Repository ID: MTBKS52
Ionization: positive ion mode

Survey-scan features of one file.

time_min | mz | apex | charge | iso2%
3.61 | 607.607 | 2.8e1 | - | -
3.61 | 585.153 | 1.6e1 | - | -
3.62 | 436.182 | 4.9e1 | 1 | -
3.62 | 141.962 | 3.2e1 | - | -
3.63 | 130.162 | 1.1e1 | - | -
3.64 | 177.060 | 3.2e1 | - | -
3.64 | 111.986 | 1.7e1 | - | -
3.65 | 111.024 | 2.4e1 | - | -
3.65 | 468.136 | 1.3e1 | - | -
3.65 | 444.222 | 1.1e1 | - | -
3.66 | 450.100 | 1.3e1 | - | -
3.68 | 467.125 | 5.2e1 | - | -
3.69 | 112.960 | 9.6e0 | - | -
3.70 | 401.162 | 3.2e1 | - | -
3.70 | 773.223 | 1.4e1 | - | -
3.70 | 110.018 | 1.2e1 | - | -
3.71 | 158.007 | 3.1e1 | - | -
3.71 | 130.014 | 1.3e1 | - | -
3.73 | 130.972 | 5.0e1 | - | -
3.73 | 102.017 | 1.4e1 | - | -
3.75 | 111.982 | 2.0e1 | - | -
3.78 | 743.222 | 1.9e1 | - | -
3.78 | 452.161 | 1.4e1 | - | -
3.79 | 407.174 | 1.9e1 | - | -
3.80 | 603.146 | 3.8e1 | - | -
3.80 | 608.626 | 1.2e1 | - | -
3.80 | 635.560 | 1.0e1 | - | -
3.81 | 584.155 | 4.9e1 | - | -
3.81 | 681.078 | 2.7e1 | - | -
3.81 | 338.552 | 2.4e1 | - | -
3.81 | 580.853 | 1.4e1 | - | -
3.81 | 579.143 | 4.9e1 | - | -
3.83 | 727.210 | 2.8e1 | - | -
3.84 | 141.964 | 3.8e1 | - | -
3.86 | 608.114 | 3.7e1 | - | -
3.86 | 1162.314 | 2.4e1 | - | -
3.86 | 604.127 | 1.0e1 | - | -
3.86 | 318.040 | 2.2e1 | - | -
3.87 | 422.167 | 4.5e1 | - | -
3.87 | 600.114 | 3.6e1 | 2 | -
